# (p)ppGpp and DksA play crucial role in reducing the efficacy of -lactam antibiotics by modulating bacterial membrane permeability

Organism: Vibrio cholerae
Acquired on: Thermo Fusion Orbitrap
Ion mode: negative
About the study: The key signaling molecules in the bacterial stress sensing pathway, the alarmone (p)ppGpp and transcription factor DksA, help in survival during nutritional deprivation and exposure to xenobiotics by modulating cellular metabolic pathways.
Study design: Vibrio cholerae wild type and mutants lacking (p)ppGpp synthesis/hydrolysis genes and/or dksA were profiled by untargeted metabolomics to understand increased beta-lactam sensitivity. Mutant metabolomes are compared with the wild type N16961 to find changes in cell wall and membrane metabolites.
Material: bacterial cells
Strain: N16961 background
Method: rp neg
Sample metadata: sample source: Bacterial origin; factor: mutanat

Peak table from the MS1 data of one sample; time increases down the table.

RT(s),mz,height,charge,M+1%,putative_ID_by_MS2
581,637.0105,6.2e4,-,-,
581,633.0356,4.2e4,-,-,
581,502.9950,4.1e4,-,-,
581,470.9886,3.8e4,-,-,
581,449.0031,3.8e4,-,-,
581,683.0325,3.5e4,-,-,
581,529.0106,3.4e4,-,-,
581,701.0232,3.4e4,-,-,
583,651.0262,5.8e4,-,-,
583,572.9980,5.3e4,-,-,
583,567.0074,4.6e4,-,-,
585,291.1604,2.0e5,-,-,C17H23O4-
585,599.0137,4.5e4,-,-,
585,581.0230,4.2e4,-,-,
585,469.0092,3.5e4,-,-,
585,615.0084,3.4e4,-,-,
586,756.4800,1.2e5,1,45,
586,669.0169,4.7e4,-,-,
586,824.4677,4.1e4,1,65,
586,390.9811,4.0e4,-,-,
586,454.9937,3.8e4,-,-,
586,547.0014,3.5e4,-,-,
586,617.0042,3.5e4,-,-,
586,613.0292,3.4e4,-,-,
588,688.4925,1.4e6,1,38,
588,487.0001,3.7e4,-,-,
588,561.0169,3.6e4,-,-,
592,655.0012,4.2e4,-,-,
592,622.9949,3.8e4,-,-,
592,631.0200,3.7e4,-,-,
592,249.1531,3.5e4,-,-,
595,266.1036,2.3e5,-,-,
597,584.9979,3.9e4,-,-,
599,215.1653,2.9e5,-,-,
599,468.2370,1.3e5,-,-,
602,233.1548,4.5e5,1,16,
602,295.1375,7.1e4,1,21,
606,283.1375,1.5e5,1,15,
606,787.4748,9.0e4,1,41,
606,813.4902,5.2e4,-,-,C41H75NaO12P-
608,313.2386,9.7e4,-,-,
608,293.1795,7.3e4,-,-,
611,241.1810,4.1e5,1,15,C14H25O3-
611,632.4300,3.9e4,1,36,
613,714.5083,3.6e6,1,43,
613,745.5026,1.1e6,1,45,PG 34:2; C40H75O10P [M-H]-
613,782.4956,2.7e5,1,45,C40H74NNaO10P-
613,481.2573,1.6e5,1,25,LPG 16:1; C22H43O9P [M-H]-
613,850.4832,6.8e4,1,48,
615,705.4913,5.1e4,1,27,
618,265.1481,1.7e7,1,13,
618,333.1354,2.6e5,-,-,
618,350.1256,5.6e4,-,-,
618,401.1228,3.4e4,-,-,
624,250.1450,2.2e5,-,-,
624,309.1531,1.6e5,1,19,
624,704.4877,1.2e5,-,-,
625,297.1532,1.3e7,1,17,C16H25O3S-
625,365.1405,2.4e5,1,18,C17H26NaO5S-
627,276.1607,3.6e5,-,-,
629,243.1967,1.5e5,-,-,
631,267.1968,6.7e4,-,-,
631,473.2827,6.0e4,1,31,
633,450.2628,9.3e5,1,24,LPE 16:1; C21H42NO7P [M-H]-
633,297.2436,8.0e4,-,-,
634,719.4871,2.5e6,1,42,PG 32:1; C38H73O10P [M-H]-
634,483.2730,5.1e4,1,24,LPG 16:0; C22H45O9P [M-H]-
636,309.1745,2.0e6,1,15,
636,716.5239,2.7e5,1,52,PE 34:1; C39H76NO8P [M-H]-
636,377.1616,3.5e4,-,-,
640,269.2124,2.0e6,1,18,
640,321.1740,6.0e4,-,-,C15H29O5S-
641,323.1686,1.5e5,1,18,C18H27O3S-
643,311.1003,4.8e4,-,-,
645,311.1688,2.5e7,1,19,C17H27O3S-
645,353.2004,7.1e5,1,16,
645,275.1689,5.6e5,1,13,C14H27O3S-
645,379.1561,3.7e5,1,18,C18H28NaO5S-
645,447.1436,3.8e4,1,18,
652,421.2267,4.4e5,1,20,
652,397.2266,3.6e5,1,19,
652,756.4803,6.9e4,1,45,
654,688.4924,1.5e6,1,42,
654,481.2573,3.5e5,1,25,LPG 16:1; C22H43O9P [M-H]-
654,754.4643,9.9e4,1,47,
656,686.4769,2.5e6,1,41,
656,441.2529,1.2e5,1,22,
656,730.4646,7.3e4,1,39,C36H70NNaO10P-
657,294.1825,9.8e4,1,17,
659,662.4769,1.8e6,1,38,PE 30:0; C35H70NO8P [M-H]-
659,485.2792,4.9e4,-,-,
663,293.1794,3.0e6,1,14,C14H29O4S-
665,452.2783,6.9e5,1,24,LPE 16:0; C21H44NO7P [M-H]-
665,271.2281,1.4e5,-,-,
665,295.2278,4.7e4,-,-,
666,325.1845,1.9e7,1,20,C18H29O3S-
666,337.1843,5.5e4,1,21,
668,393.1718,2.5e5,1,22,C19H30NaO5S-
672,134.8945,3.4e4,-,-,
673,478.2940,4.3e5,1,25,LPE 18:1; C23H46NO7P [M-H]-
675,297.2437,1.6e5,-,-,
675,722.4944,3.8e4,-,-,
677,717.4715,4.3e5,1,42,PG 32:2; C38H71O10P [M-H]-
677,690.5084,4.0e5,1,40,PE 32:0; C37H74NO8P [M-H]-
677,691.4558,1.8e5,1,37,PG 30:1; C36H69O10P [M-H]-
677,742.5397,1.0e5,1,44,
677,754.4644,9.1e4,1,45,
677,271.2280,6.9e4,-,-,
677,671.4659,4.8e4,1,41,
679,687.4802,6.4e5,1,12,
679,658.4456,1.8e5,1,38,PE 30:2; C35H66NO8P [M-H]-
679,665.4404,6.3e4,1,37,
680,634.4456,3.3e5,1,35,PE 28:0; C33H66NO8P [M-H]-
684,747.5190,1.8e5,-,-,PG 34:1; C40H77O10P [M-H]-
686,337.2057,3.5e5,1,16,
689,483.2729,3.9e5,1,23,LPG 16:0; C22H45O9P [M-H]-
691,339.2001,6.1e6,1,21,
691,407.1875,1.1e5,1,21,
693,728.4487,8.7e4,1,40,
694,660.4613,1.4e6,1,40,
698,730.5033,7.1e4,1,44,
700,381.2318,1.6e5,1,16,
700,787.4748,7.5e4,-,-,
702,745.5027,1.2e6,1,43,PG 34:2; C40H75O10P [M-H]-
702,773.5341,1.1e5,1,50,PG 36:2; C42H79O10P [M-H]-
702,131.9442,5.4e4,-,-,
702,117.9285,4.8e4,-,-,
703,116.9283,4.5e5,-,-,
703,158.9784,2.3e5,1,12,
703,509.2886,1.5e5,1,26,
703,132.9233,1.5e5,-,-,
703,645.4506,9.5e4,1,40,PA 32:1; C35H67O8P [M-H]-
703,702.5084,9.5e4,1,43,
703,748.5229,9.2e4,1,25,
703,116.9207,8.7e4,1,9,
703,110.9756,7.3e4,-,-,
703,68.9955,4.8e4,-,-,
703,194.9886,4.7e4,-,-,
703,813.4903,4.7e4,1,45,
703,209.0043,4.2e4,-,-,
703,113.9261,4.0e4,-,-,
705,115.9205,8.3e5,-,-,
705,130.9440,5.3e5,-,-,
705,100.9334,4.7e5,-,-,
705,782.4959,9.3e4,1,42,C40H74NNaO10P-
705,226.9661,8.2e4,-,-,
705,226.9949,5.5e4,-,-,C5H2F7O2-
705,99.9256,5.1e4,-,-,
705,176.9980,4.5e4,-,-,
707,714.5083,1.4e6,1,44,PE 34:2; C39H74NO8P [M-H]-
707,144.9233,7.8e4,-,-,
707,144.9917,3.8e4,-,-,
709,101.9336,5.5e4,-,-,
709,425.2581,4.2e4,-,-,
711,130.9924,4.4e4,-,-,
712,304.9142,3.0e5,1,5,
712,288.9367,7.5e4,1,11,
712,160.8419,5.5e4,-,-,
712,162.8390,5.1e4,-,-,
712,799.4541,3.4e4,1,39,
714,174.9560,1.9e6,1,3,
714,242.9437,4.3e5,1,4,
714,164.9272,1.7e5,-,-,
714,372.9016,1.4e5,1,8,
714,146.9612,1.1e5,-,-,
714,440.8891,1.1e5,-,-,
714,321.9043,7.6e4,-,-,
714,166.9243,5.5e4,-,-,
714,502.8596,4.4e4,-,-,
714,294.8854,4.1e4,-,-,
714,178.9489,4.0e4,-,-,
714,570.8470,3.7e4,-,-,
714,160.9763,3.5e4,-,-,
714,434.8721,3.5e4,-,-,
716,170.8332,6.4e5,1,5,
716,191.9462,2.3e5,-,-,
716,310.9312,1.7e5,1,5,
716,174.8289,1.3e5,-,-,
716,136.8720,8.7e4,-,-,
716,134.8751,6.8e4,-,-,
716,174.8272,6.6e4,1,16,
716,232.9148,6.0e4,-,-,
716,508.8765,5.7e4,1,11,
716,389.8918,4.1e4,-,-,
718,168.8362,4.1e5,-,-,
718,259.9338,1.0e5,-,-,
718,180.8620,7.8e4,-,-,
718,195.8552,6.9e4,-,-,
718,178.8650,5.9e4,-,-,
718,300.9024,3.8e4,-,-,
720,197.8522,8.0e4,-,-,
720,154.9327,4.6e4,-,-,
721,198.9227,4.4e4,-,-,
721,576.8640,3.8e4,-,-,
723,208.9365,4.2e4,-,-,
723,368.8898,3.5e4,-,-,
725,378.9186,1.2e5,1,8,
725,119.9468,1.1e5,-,-,
725,215.9218,5.5e4,-,-,
725,395.9089,5.0e4,-,-,
727,543.2133,4.8e4,1,29,
728,327.9213,5.1e4,-,-,
730,128.9594,5.2e4,-,-,
734,446.9061,6.0e4,1,9,
734,514.8935,3.9e4,-,-,
736,248.9606,1.6e5,-,-,
736,316.9481,9.2e4,1,6,
736,333.9383,4.5e4,-,-,
736,238.9318,3.9e4,-,-,
737,265.9508,4.3e4,-,-,
737,384.9356,4.3e4,-,-,
757,132.8677,4.3e4,-,-,
757,152.9784,3.8e4,-,-,
760,190.9284,5.0e4,-,-,
764,132.8677,5.3e4,-,-,
764,230.9559,4.2e4,-,-,
775,96.9599,4.6e4,-,-,
787,93.0077,4.7e4,-,-,
787,122.0246,4.1e4,-,-,
789,96.9694,3.8e4,-,-,
789,101.0242,3.4e4,-,-,
790,132.8677,3.9e4,-,-,
798,190.9284,2.7e5,-,-,
798,187.8610,1.9e5,-,-,
798,146.9385,1.8e5,-,-,
798,160.8419,9.6e4,-,-,
798,214.8800,8.1e4,-,-,
798,132.8677,6.1e4,-,-,
798,87.0086,5.8e4,-,-,
798,258.9161,5.4e4,-,-,
798,207.9186,4.6e4,-,-,
798,197.8898,3.6e4,-,-,
798,180.8996,3.5e4,-,-,
798,326.9036,3.5e4,-,-,
801,93.0077,4.3e4,-,-,
805,150.9827,5.9e4,-,-,
